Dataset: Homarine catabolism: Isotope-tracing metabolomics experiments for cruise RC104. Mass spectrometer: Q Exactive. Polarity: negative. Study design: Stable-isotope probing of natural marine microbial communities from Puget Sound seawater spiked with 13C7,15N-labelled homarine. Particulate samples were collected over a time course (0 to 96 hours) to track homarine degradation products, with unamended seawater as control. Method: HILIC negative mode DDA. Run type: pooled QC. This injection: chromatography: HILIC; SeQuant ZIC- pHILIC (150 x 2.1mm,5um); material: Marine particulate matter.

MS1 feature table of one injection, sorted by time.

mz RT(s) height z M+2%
288.958 1134 1.8e4 - -
212.027 1134 1.8e4 - -
108.044 1135 1.4e4 - -
131.035 1136 8.2e4 - -
316.901 1136 1.8e4 - -
205.073 1137 1.6e4 - -
183.067 1137 1.5e4 - -
300.924 1137 1.4e4 - -
204.088 1137 1.4e4 - -
220.916 1137 1.4e4 - -
187.930 1137 1.3e4 - -
93.044 1137 1.2e4 - -
98.954 1139 1.7e4 - -
326.875 1139 1.5e4 - -
152.916 1139 1.5e4 - -
137.054 1140 1.5e4 - -
61.025 1140 1.3e4 - -
118.003 1140 1.3e4 - -
298.903 1141 1.6e4 - -
191.093 1141 1.5e4 - -
199.938 1141 1.5e4 - -
61.115 1143 8.0e4 - -
212.874 1143 4.1e4 - -
271.900 1143 2.0e4 - -
92.974 1143 1.7e4 - -
212.124 1143 1.6e4 - -
211.911 1144 4.3e4 - -
241.923 1144 3.2e4 - -
212.132 1144 3.1e4 - -
211.786 1145 1.5e4 - -
256.890 1145 1.4e4 - -
314.881 1145 1.3e4 - -
121.028 1146 2.6e4 - -
61.006 1146 1.5e4 - -
264.910 1146 1.2e4 - -
280.905 1148 2.1e4 - -
157.011 1148 1.5e4 - -
227.057 1148 1.3e4 - -
61.004 1148 1.2e4 - -
146.054 1149 1.6e4 - -
290.922 1150 1.3e4 - -
108.019 1152 7.4e4 - -
66.008 1152 7.3e4 - -
140.045 1152 4.5e4 - -
84.019 1152 3.4e4 - -
121.028 1152 3.2e4 - -
112.039 1152 2.7e4 - -
174.077 1152 1.7e4 - -
147.030 1152 1.6e4 - -
155.035 1152 1.5e4 - -
158.035 1152 1.3e4 - -
203.057 1152 1.2e4 - -
199.169 1153 1.7e4 - -
300.924 1153 1.2e4 - -
79.029 1153 1.2e4 - -
110.023 1155 2.9e4 - -
76.003 1155 2.6e4 - -
211.913 1155 2.3e4 - -
121.003 1155 1.3e4 - -
85.003 1155 1.3e4 - -
123.038 1156 1.4e4 - -
141.000 1157 7.1e4 - -
253.902 1157 2.1e4 - -
250.922 1157 1.8e4 - -
177.077 1158 4.8e4 - -
127.050 1158 3.3e4 - -
104.024 1158 2.9e4 - -
107.037 1158 2.2e4 - -
193.072 1158 2.0e4 - -
116.034 1158 1.8e4 - -
203.093 1158 1.7e4 - -
172.051 1158 1.5e4 - -
115.029 1158 1.4e4 - -
61.004 1158 1.3e4 - -
168.077 1158 1.2e4 - -
261.913 1159 2.3e4 - -
61.036 1159 2.2e4 - -
263.911 1159 2.2e4 - -
222.914 1161 1.2e4 - -
211.279 1162 3.5e4 - -
73.016 1162 1.4e4 - -
212.131 1163 3.4e4 - -
273.925 1163 1.7e4 - -
131.081 1163 1.6e4 - -
284.267 1163 1.3e4 - -
211.911 1165 3.7e4 - -
212.236 1165 2.9e4 - -
314.881 1165 1.7e4 - -
179.941 1165 1.7e4 - -
176.082 1165 1.6e4 - -
155.045 1165 1.6e4 - -
180.957 1167 3.9e4 - -
245.913 1168 2.0e4 - -
125.071 1168 1.6e4 - -
200.093 1168 1.6e4 - -
176.046 1168 1.5e4 - -
242.423 1168 1.5e4 - -
158.046 1168 1.5e4 - -
199.062 1168 1.3e4 - -
183.067 1168 1.3e4 - -
157.051 1170 8.8e4 - -
274.922 1170 1.6e4 - -
173.103 1171 6.2e4 - -
121.028 1171 2.7e4 - -
220.916 1171 1.5e4 - -
149.034 1171 1.2e4 - -
61.115 1172 6.4e4 - -
262.901 1172 2.3e4 - -
220.944 1172 1.7e4 - -
271.900 1172 1.6e4 - -
93.044 1174 1.7e4 - -
61.025 1174 1.7e4 - -
117.044 1174 1.6e4 - -
96.983 1174 1.2e4 - -
298.903 1176 1.5e4 - -
134.985 1176 1.5e4 - -
61.017 1178 7.3e4 - -
88.003 1178 1.9e4 - -
147.030 1178 1.4e4 - -
212.131 1179 3.3e4 - -
326.875 1179 2.2e4 - -
121.028 1180 3.3e4 - -
92.959 1181 1.2e4 - -
212.236 1182 4.4e4 - -
215.082 1182 1.7e4 - -
194.969 1182 1.3e4 - -
212.017 1184 3.5e4 - -
211.280 1184 3.4e4 - -
212.025 1184 1.8e4 - -
274.944 1184 1.7e4 - -
258.911 1184 1.4e4 - -
199.956 1185 1.2e4 - -
212.132 1189 2.8e4 - -
242.423 1189 2.3e4 - -
93.016 1191 2.2e4 - -
199.937 1191 2.1e4 - -
164.065 1191 1.2e4 - -
61.036 1192 4.0e4 - -
212.361 1192 1.3e4 - -
187.062 1193 5.0e4 - -
107.037 1193 2.6e4 - -
122.071 1193 2.0e4 - -
257.947 1193 1.6e4 - -
169.051 1193 1.5e4 - -
326.875 1193 1.4e4 - -
168.077 1193 1.4e4 - -
290.922 1193 1.3e4 - -
121.028 1194 3.4e4 - -
117.091 1194 1.7e4 - -
168.040 1194 1.5e4 - -
76.997 1194 1.4e4 - -
211.066 1194 1.4e4 - -
232.083 1194 1.2e4 - -
93.044 1195 1.3e4 - -
92.966 1196 2.1e4 - -
245.913 1196 1.4e4 - -
222.914 1196 1.3e4 - -
235.121 1198 1.6e4 - -
304.886 1199 1.6e4 - -
227.057 1199 1.3e4 - -
243.099 1201 1.6e4 - -
61.004 1201 1.3e4 - -
119.035 1202 1.3e4 - -
61.115 1203 7.4e4 - -
212.874 1203 3.9e4 - -
61.998 1203 2.5e4 - -
242.921 1203 2.1e4 - -
212.123 1203 1.5e4 - -
264.412 1203 1.5e4 - -
98.955 1203 1.2e4 - -
61.017 1204 7.1e4 - -
121.028 1204 2.6e4 - -
212.238 1204 1.8e4 - -
230.104 1204 1.5e4 - -
271.900 1206 2.1e4 - -
264.910 1206 1.6e4 - -
215.082 1206 1.3e4 - -
137.054 1206 1.2e4 - -
348.880 1206 1.2e4 - -
106.048 1207 1.4e4 - -
164.045 1208 4.3e4 - -
191.057 1208 3.4e4 - -
121.028 1208 3.1e4 - -
97.003 1208 2.2e4 - -
162.030 1208 2.0e4 - -
114.985 1208 1.9e4 - -
123.038 1208 1.7e4 - -
148.062 1208 1.7e4 - -
274.909 1210 2.0e4 - -
245.913 1210 1.9e4 - -
274.921 1210 1.9e4 - -
273.925 1210 1.4e4 - -
187.930 1210 1.4e4 - -
155.035 1210 1.3e4 - -
322.918 1211 1.4e4 - -
156.056 1212 2.1e4 - -
61.002 1212 1.9e4 - -
149.054 1212 1.5e4 - -
153.029 1212 1.4e4 - -
125.034 1214 7.8e4 - -
